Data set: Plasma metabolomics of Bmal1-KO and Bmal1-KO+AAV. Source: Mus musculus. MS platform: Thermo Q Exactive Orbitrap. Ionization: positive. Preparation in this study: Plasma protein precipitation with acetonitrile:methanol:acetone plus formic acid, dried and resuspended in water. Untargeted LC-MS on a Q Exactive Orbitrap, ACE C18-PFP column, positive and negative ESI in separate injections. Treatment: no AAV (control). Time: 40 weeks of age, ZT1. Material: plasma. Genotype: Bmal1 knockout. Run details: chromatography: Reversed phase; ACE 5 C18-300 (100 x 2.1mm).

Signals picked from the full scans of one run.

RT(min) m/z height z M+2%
0.15 129.091 5.5e5 - -
0.15 143.106 5.3e5 - -
0.15 217.106 3.2e5 - -
0.15 135.101 1.9e5 - -
0.15 158.002 5.7e5 - -
0.15 215.163 1.5e5 1 -
0.17 153.054 2.1e5 - -
0.17 161.969 8.2e5 - -
0.17 140.961 4.6e5 - -
0.17 130.008 3.9e5 - -
0.17 144.956 3.0e5 - -
0.17 163.964 3.0e5 - -
0.17 181.987 1.5e5 - -
0.17 90.977 1.4e5 - -
0.17 132.102 1.3e5 - -
0.17 97.065 1.3e5 - -
0.17 257.146 1.1e5 - -
0.17 141.071 9.8e4 - -
0.18 156.042 8.6e5 - -
0.18 136.021 1.4e5 - -
0.18 86.060 1.0e5 - -
0.19 99.044 4.1e5 1 -
0.19 131.070 9.9e4 - -
0.20 87.044 6.9e5 1 -
0.20 122.019 1.4e5 - -
0.20 183.080 1.4e5 - -
0.20 127.039 1.5e5 - -
0.21 221.153 5.0e5 1 -
0.21 117.055 2.4e5 - -
0.22 103.039 3.3e5 - -
0.22 115.039 1.6e5 - -
0.22 111.044 1.3e5 - -
0.22 83.086 1.2e5 - -
0.22 116.053 5.4e5 - -
0.22 89.060 3.1e5 - -
0.22 146.961 1.3e5 - -
0.22 157.974 1.3e5 - -
0.22 103.076 2.6e5 - -
0.22 85.065 2.0e5 - -
0.22 125.060 1.9e5 - -
0.22 163.060 1.2e5 - -
0.22 169.085 9.4e4 - -
0.23 155.106 3.1e5 - -
0.23 151.111 2.1e5 1 -
0.23 183.101 1.8e5 - -
0.23 207.174 1.3e5 - -
0.23 149.059 1.1e5 - -
0.23 149.096 9.5e4 - -
0.25 163.075 9.4e4 - -
0.25 109.101 2.9e5 - -
0.25 85.029 2.4e5 - -
0.25 148.039 1.7e5 - -
0.25 123.080 1.2e5 - -
0.26 145.122 3.4e5 - -
0.26 91.055 3.2e5 - -
0.26 139.039 1.7e5 - -
0.26 113.023 1.1e5 - -
0.26 135.117 9.9e4 - -
0.26 119.085 9.8e4 - -
0.26 75.045 9.7e4 - -
0.26 117.091 3.0e5 - -
0.26 141.127 1.4e5 - -
0.27 159.137 1.6e5 - -
0.27 131.106 1.6e5 - -
0.27 119.034 1.5e5 - -
0.29 129.127 2.1e5 - -
0.29 163.111 3.1e5 - -
0.29 107.950 1.3e5 - -
0.29 153.955 1.2e5 - -
0.30 135.945 3.1e5 - -
0.30 163.940 1.2e5 - -
0.31 253.179 1.3e5 - -
0.31 93.037 1.1e5 - -
0.32 159.065 1.1e5 - -
0.37 162.967 2.8e5 - -
0.38 106.992 1.3e5 - -
0.41 125.002 1.4e5 - -
0.41 219.174 4.6e5 - -
0.48 148.018 1.7e5 - -
0.49 97.008 1.5e5 - -
0.52 139.982 3.0e5 - -
0.53 220.181 1.2e5 - -
0.58 146.165 6.9e5 1 -
0.59 82.014 6.4e5 - -
0.59 73.532 2.6e5 - -
0.60 84.081 6.1e5 - -
0.60 105.034 1.6e5 - -
0.60 103.521 1.4e5 - -
0.61 99.081 4.1e5 - -
0.61 177.024 1.7e5 - -
0.61 96.531 1.1e5 - -
0.61 279.158 1.1e5 - -
0.61 84.081 6.2e5 - -
0.61 166.986 2.1e5 - -
0.61 107.049 7.2e5 - -
0.61 371.100 3.6e5 1 -
0.61 162.007 3.0e5 - -
0.61 125.011 2.8e5 - -
0.61 137.132 1.9e5 - -
0.61 135.080 1.4e5 - -
0.61 109.065 1.3e5 - -
0.61 223.063 1.1e5 - -
0.62 169.045 3.4e5 - -
0.62 111.117 2.5e5 - -
0.62 91.524 2.4e5 - -
0.62 72.009 2.3e5 - -
0.62 70.980 2.2e5 - -
0.62 91.543 2.1e5 - -
0.62 175.025 1.9e5 - -
0.62 124.024 1.7e5 - -
0.62 84.038 1.3e5 - -
0.62 97.101 1.0e5 - -
0.62 225.986 1.0e5 - -
0.62 89.021 9.4e4 - -
0.62 147.030 5.3e5 - -
0.62 147.025 4.9e5 - -
0.62 144.992 4.4e5 - -
0.62 223.988 4.1e5 - -
0.62 113.010 2.9e5 - -
0.62 80.016 2.7e5 - -
0.62 235.168 1.8e5 - -
0.62 161.011 1.7e5 - -
0.62 80.020 1.4e5 - -
0.62 72.028 1.3e5 - -
0.62 179.106 1.3e5 - -
0.62 71.050 1.1e5 - -
0.62 128.520 1.0e5 - -
0.62 81.015 7.7e5 1 18
0.62 148.027 6.4e5 - -
0.62 114.091 4.5e5 - -
0.62 73.065 2.8e5 - -
0.62 86.026 2.6e5 - -
0.62 118.035 2.6e5 - -
0.62 79.517 2.3e5 - -
0.62 153.006 2.3e5 - -
0.62 124.015 2.2e5 - -
0.62 101.528 2.0e5 - -
0.62 126.983 1.2e5 - -
0.62 262.006 1.1e5 - -
0.62 161.029 1.1e5 - -
0.62 94.521 9.6e4 - -
0.63 102.034 8.4e5 - -
0.63 129.979 8.4e5 - -
0.63 131.019 6.0e5 1 -
0.63 71.030 4.4e5 - -
0.63 147.989 2.4e5 - -
0.63 159.013 2.3e5 - -
0.63 201.973 2.0e5 - -
0.63 176.022 1.6e5 - -
0.63 187.081 1.4e5 - -
0.63 244.946 1.1e5 - -
0.63 74.531 1.0e5 - -
0.63 73.532 6.8e5 - -
0.63 136.008 6.0e5 - -
0.63 91.025 4.4e5 - -
0.63 70.515 4.4e5 - -
0.63 94.045 4.3e5 - -
0.63 82.023 3.8e5 - -
0.63 145.034 3.0e5 - -
0.63 88.953 2.9e5 - -
0.63 261.004 2.9e5 - -
0.63 124.500 2.8e5 - -
0.63 202.970 2.2e5 - -
0.63 87.526 1.7e5 - -
0.63 115.495 1.5e5 - -
0.63 84.038 1.4e5 - -
0.63 182.961 1.4e5 - -
0.63 106.539 1.4e5 - -
0.63 94.515 1.3e5 - -
0.63 71.011 1.1e5 - -
0.63 134.995 7.2e5 - -
0.63 142.035 4.1e5 - -
0.63 97.029 3.9e5 - -
0.63 91.054 3.6e5 - -
0.63 97.534 3.5e5 - -
0.63 88.521 2.9e5 - -
0.63 84.012 2.7e5 - -
0.63 72.009 2.7e5 - -
0.63 102.022 2.6e5 - -
0.63 90.020 2.5e5 - -
0.63 127.003 2.4e5 - -
0.63 163.002 1.6e5 - -
0.63 95.031 1.3e5 - -
0.63 170.040 1.2e5 - -
0.63 89.108 1.2e5 - -
0.63 111.039 1.1e5 - -
0.63 224.989 1.1e5 - -
0.63 240.967 1.1e5 - -
0.63 74.033 1.1e5 - -
0.63 165.051 9.8e4 - -
0.64 200.972 7.9e5 - -
0.64 100.033 4.3e5 - -
0.64 88.525 3.5e5 - -
0.64 93.016 2.9e5 - -
0.64 97.992 2.8e5 - -
0.64 101.025 2.2e5 - -
0.64 83.015 2.0e5 - -
0.64 174.991 1.8e5 - -
0.64 154.035 1.5e5 - -
0.64 190.002 1.4e5 - -
0.64 99.034 1.4e5 - -
0.64 117.990 1.3e5 - -
0.64 136.509 1.2e5 - -
0.64 149.029 1.1e5 - -
0.64 445.118 1.0e5 - -
0.64 198.939 6.9e5 1 17
0.64 257.976 4.2e5 - -
0.64 243.000 3.6e5 - -
0.64 243.996 3.4e5 1 -
0.64 89.545 1.9e5 - -
0.64 152.009 1.5e5 - -
0.64 101.096 1.1e5 - -
0.64 234.960 8.6e5 1 18
0.64 239.966 7.0e5 - -
0.64 129.052 3.7e5 1 -
0.64 250.938 1.7e5 - -
0.64 330.929 1.5e5 - -
0.64 72.081 9.9e4 - -
0.65 232.927 8.8e5 - -
0.65 116.071 4.3e5 - -
0.65 255.943 1.6e5 - -
0.65 344.874 1.0e5 - -
0.65 328.896 2.1e5 - -
0.65 346.907 1.5e5 - -
0.65 458.854 9.5e4 - -
0.65 156.042 9.0e5 1 9
0.65 266.926 6.1e5 1 13
0.65 282.904 4.7e5 - -
0.65 157.083 4.4e5 1 -
0.65 231.064 9.5e4 - -
0.66 334.913 6.8e5 1 15
0.66 402.901 4.4e5 1 15
0.66 350.891 4.4e5 - -
0.66 268.959 4.2e5 1 31
0.66 284.937 3.7e5 1 15
0.66 154.980 3.7e5 1 19
0.66 318.936 3.5e5 1 26
0.66 470.888 3.5e5 1 -
0.66 418.878 2.5e5 - -
0.66 136.969 2.4e5 - -
0.66 538.876 2.0e5 - -
0.66 486.865 1.9e5 - -
0.66 386.923 1.8e5 - -
0.66 554.852 1.5e5 - -
0.66 171.099 1.4e5 - -
0.66 454.911 1.4e5 - -
0.66 522.898 1.0e5 - -
0.66 170.957 5.5e5 - -
0.66 606.862 1.7e5 - -
0.66 674.850 1.6e5 - -
0.66 742.837 1.4e5 - -
0.66 690.827 1.2e5 - -
0.66 810.822 1.0e5 - -
0.66 622.839 1.0e5 - -
0.67 544.892 5.2e5 1 17
0.67 696.844 4.9e5 - -
0.67 612.880 4.2e5 1 24
0.67 372.882 2.2e5 - -
0.67 712.818 9.8e4 - -
0.67 492.882 7.2e5 - -
0.67 476.905 6.0e5 1 21
0.67 304.894 5.6e5 - -
0.67 628.856 5.3e5 - -
0.67 560.869 5.1e5 1 9
0.67 680.867 4.2e5 1 19
0.67 764.831 3.6e5 - -
0.67 440.869 3.5e5 - -
0.67 748.855 3.2e5 1 20
0.67 832.818 2.5e5 1 -
0.67 816.842 2.4e5 1 -
0.67 508.856 1.8e5 - -
0.67 884.830 1.6e5 - -
0.67 665.858 1.2e5 - -
0.67 576.844 1.2e5 - -
0.67 699.852 1.1e5 - -
0.67 780.804 1.1e5 - -
0.67 631.865 1.0e5 - -
0.67 801.833 1.0e5 - -
0.67 239.088 2.2e5 - -
0.67 900.806 1.9e5 - -
0.67 165.088 1.9e5 - -
0.67 644.830 1.4e5 - -
0.67 968.793 1.2e5 - -
0.67 733.846 1.1e5 - -
0.67 179.067 1.1e5 - -
0.68 600.881 1.1e5 - -
0.68 767.840 1.0e5 - -
0.68 179.104 1.5e5 - -
0.68 531.012 1.2e5 - -
0.68 974.811 5.4e5 - -
0.68 744.843 4.8e5 1 -
0.68 710.849 4.1e5 - -
0.68 676.855 3.7e5 - -
0.68 327.050 3.6e5 - -
0.68 778.837 2.8e5 - -
0.68 642.862 2.7e5 - -
0.68 684.842 2.4e5 - -
0.68 752.830 2.4e5 1 -
0.68 812.830 2.1e5 - -
0.68 413.265 2.0e5 1 -
0.68 846.825 1.9e5 - -
0.68 608.868 1.9e5 - -
0.68 820.819 1.8e5 1 -
0.68 948.805 1.5e5 - -
0.68 914.810 1.5e5 - -
0.68 804.846 1.4e5 - -
0.68 192.909 1.4e5 - -
0.68 888.806 1.2e5 - -
0.68 677.355 9.5e4 - -
0.69 854.810 8.6e5 1 13
0.69 906.824 8.6e5 1 -
0.69 326.885 6.0e5 - -
0.69 922.798 4.8e5 1 -
0.69 530.847 4.5e5 - -
0.69 598.834 3.9e5 - -
0.69 274.872 3.9e5 - -
0.69 666.821 3.0e5 1 -
0.69 734.808 3.0e5 1 -
0.69 668.868 2.8e5 - -
0.69 736.859 2.6e5 - -
0.69 990.785 2.6e5 - -
0.69 802.796 2.4e5 - -
0.69 396.872 2.0e5 - -
0.69 870.783 1.9e5 - -
0.69 880.818 1.6e5 - -
0.69 139.036 1.4e5 - -
0.69 616.854 1.1e5 - -
0.69 938.770 1.1e5 - -
0.69 794.809 9.8e4 - -
0.69 779.337 9.4e4 - -
0.69 190.911 9.3e5 - -
0.69 83.022 5.4e5 - -
0.69 135.003 2.0e5 - -
0.69 181.083 1.7e5 - -
0.69 697.846 1.4e5 - -
0.69 658.838 1.3e5 - -
0.69 193.083 1.3e5 - -
0.69 629.859 1.0e5 - -
0.69 241.155 9.8e4 - -
0.69 760.820 9.0e5 - -
0.69 572.832 6.7e5 - -
0.69 828.807 6.3e5 - -
0.69 141.088 6.1e5 - -
0.69 640.820 5.8e5 - -
0.69 708.807 5.2e5 - -
0.69 776.796 4.8e5 - -
0.69 626.843 4.7e5 - -
0.69 896.795 3.6e5 - -
0.69 762.818 3.5e5 - -
0.69 239.161 3.3e5 - -
0.69 185.041 2.7e5 - -
0.69 151.073 2.1e5 - -
0.69 155.067 2.0e5 - -
0.69 642.815 1.9e5 - -
0.69 136.073 1.7e5 - -
0.69 393.082 1.7e5 - -
0.69 82.027 1.5e5 - -
0.69 964.784 1.5e5 - -
0.69 237.146 1.4e5 - -
0.69 193.120 1.4e5 - -
0.69 164.930 1.2e5 - -
0.69 177.088 1.2e5 - -
0.70 504.844 8.6e5 - -
0.70 490.868 7.8e5 - -
0.70 682.805 7.3e5 - -
0.70 438.855 6.8e5 - -
0.70 614.816 6.7e5 - -
0.70 750.791 5.4e5 - -
0.70 616.814 5.3e5 - -
0.70 558.855 5.1e5 - -
0.70 684.800 4.8e5 - -
0.70 630.790 3.8e5 - -
0.70 506.842 3.8e5 - -
0.70 452.831 3.8e5 - -
0.70 632.787 3.0e5 - -
0.70 574.829 2.6e5 - -
0.70 386.841 2.1e5 - -
0.70 520.818 1.7e5 - -
0.70 454.828 1.5e5 - -
0.70 536.800 8.5e5 - -
0.70 370.867 8.2e5 - -
0.70 286.906 6.9e5 - -
0.70 548.827 6.9e5 - -
0.70 494.816 6.7e5 - -
0.70 604.787 6.2e5 - -
0.70 496.813 5.8e5 - -
0.70 562.803 5.7e5 - -
0.70 606.785 5.5e5 - -
0.70 674.771 4.6e5 - -
0.70 672.775 4.2e5 - -
0.70 664.743 4.1e5 - -
0.70 622.759 3.9e5 - -
0.70 384.844 3.9e5 - -
0.70 564.801 3.9e5 - -
0.70 732.730 3.8e5 - -
0.70 742.758 3.6e5 - -
0.70 690.745 3.5e5 - -
0.70 662.745 3.3e5 - -
0.70 620.761 3.2e5 - -
0.70 688.749 2.9e5 - -
